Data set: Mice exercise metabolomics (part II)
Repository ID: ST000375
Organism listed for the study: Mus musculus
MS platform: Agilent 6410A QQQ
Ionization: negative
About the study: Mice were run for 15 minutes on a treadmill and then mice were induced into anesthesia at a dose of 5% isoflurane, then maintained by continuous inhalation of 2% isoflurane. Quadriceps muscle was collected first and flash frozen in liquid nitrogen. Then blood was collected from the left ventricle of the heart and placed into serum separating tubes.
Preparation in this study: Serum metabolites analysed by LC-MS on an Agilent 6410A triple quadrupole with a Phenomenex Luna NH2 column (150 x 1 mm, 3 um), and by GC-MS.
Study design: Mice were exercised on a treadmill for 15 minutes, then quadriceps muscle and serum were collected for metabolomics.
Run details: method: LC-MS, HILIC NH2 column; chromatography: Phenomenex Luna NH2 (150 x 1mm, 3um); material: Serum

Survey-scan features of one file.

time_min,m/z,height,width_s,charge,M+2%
2.62,340.938,2.9e3,19,-,-
2.66,122.040,5.5e3,81,-,-
2.67,156.956,3.8e3,67,-,-
2.67,270.938,3.4e3,4,-,-
2.67,285.056,3.0e3,71,1,-
2.69,223.035,3.7e3,9,-,-
2.69,223.066,3.3e3,8,-,-
2.71,165.027,9.4e4,80,1,2
2.71,194.943,5.7e3,242,-,-
2.71,128.043,2.8e3,15,-,-
2.72,121.037,6.9e4,81,-,-
2.74,77.047,4.8e3,19,-,-
2.77,155.955,4.3e3,75,-,-
2.81,141.024,2.8e3,21,-,-
2.84,223.056,3.4e3,13,-,-
2.86,247.050,6.8e3,5,-,-
2.86,288.952,6.7e3,10,1,-
2.86,249.041,3.3e3,7,-,-
2.86,170.840,2.5e3,13,-,-
2.87,208.941,1.4e4,9,1,42
2.89,232.933,1.2e4,76,-,-
2.89,286.918,6.6e3,14,-,-
3.02,288.957,4.1e3,32,-,-
3.16,248.982,1.5e4,39,-,-
3.36,233.055,3.2e3,32,-,-
3.56,156.955,3.1e3,287,-,-
3.59,288.957,2.8e3,36,-,-
3.76,258.930,3.7e3,24,-,-
3.77,171.147,4.4e3,46,-,-
4.01,209.076,2.5e3,40,-,-
4.11,396.873,4.2e3,154,-,-
4.11,292.900,3.8e3,199,-,-
4.21,258.929,4.1e3,124,-,-
4.21,474.849,3.1e3,143,1,-
4.22,233.055,3.5e3,52,-,-
4.24,247.062,2.5e3,29,-,-
4.31,193.063,5.3e3,84,-,-
4.36,253.030,3.7e3,18,-,-
4.37,473.285,2.5e3,8,-,-
4.42,335.910,2.6e3,182,-,-
4.44,194.914,5.1e3,196,-,-
4.44,209.077,2.7e3,54,-,-
4.51,336.906,9.2e3,201,-,-
4.59,247.065,2.8e3,8,-,-
4.59,271.103,2.6e3,36,-,-
4.64,337.906,2.7e3,152,-,-
4.69,195.040,4.4e3,107,-,-
4.69,112.945,3.8e3,115,-,-
4.74,208.078,6.7e3,455,-,-
4.74,275.120,2.6e3,36,-,-
4.76,265.155,8.4e3,378,-,-
4.77,247.065,2.9e3,12,-,-
4.82,199.178,2.8e3,153,-,-
4.82,473.287,2.6e3,96,1,-
4.87,207.077,3.9e4,463,-,-
4.89,285.055,4.7e3,387,-,-
4.89,253.028,3.7e3,164,-,-
4.91,307.201,2.8e3,123,-,-
4.92,195.038,3.6e3,8,-,-
4.94,181.022,6.4e3,122,-,-
4.99,293.186,5.0e3,298,-,-
4.99,174.067,2.8e3,180,-,-
5.06,271.100,2.7e3,29,-,-
5.11,256.244,5.2e3,382,-,-
5.19,195.039,3.4e3,92,-,-
5.36,307.203,2.7e3,12,1,-
5.39,193.062,5.9e3,386,-,-
5.41,255.241,2.4e4,434,-,-
5.44,177.050,4.0e3,216,-,-
5.46,269.254,2.7e3,116,-,-
5.47,284.275,3.3e3,335,-,-
5.54,421.016,3.1e3,86,-,-
5.59,275.123,2.5e3,25,-,-
5.64,174.965,3.4e3,8,-,-
5.71,419.018,6.8e3,104,-,-
5.72,417.080,3.3e3,425,-,-
5.74,247.062,3.4e3,46,-,-
5.82,285.108,8.4e3,434,-,-
5.82,199.176,2.5e3,25,-,-
5.86,209.077,2.8e3,303,-,-
5.94,271.104,2.7e3,22,-,-
5.94,473.284,2.6e3,58,-,-
5.97,155.078,2.6e3,123,-,-
6.01,176.053,9.2e3,467,-,-
6.04,275.115,2.7e3,14,-,-
6.06,389.193,2.6e3,5,-,-
6.06,347.180,2.5e3,71,-,-
6.16,407.206,2.6e3,127,-,-
6.22,307.199,2.6e3,115,-,-
6.31,59.020,6.6e3,407,-,-
6.32,333.165,2.6e3,111,-,-
6.41,258.929,2.9e3,95,-,-
6.46,391.206,2.6e3,109,-,-
6.47,281.256,5.2e3,355,-,-
6.47,373.194,2.5e3,97,-,-
6.64,155.079,2.5e3,30,-,-
6.71,194.937,3.8e3,7,-,-
6.82,271.103,2.6e3,10,-,-
6.84,194.913,2.6e3,23,-,-
7.02,177.049,3.9e3,114,-,-
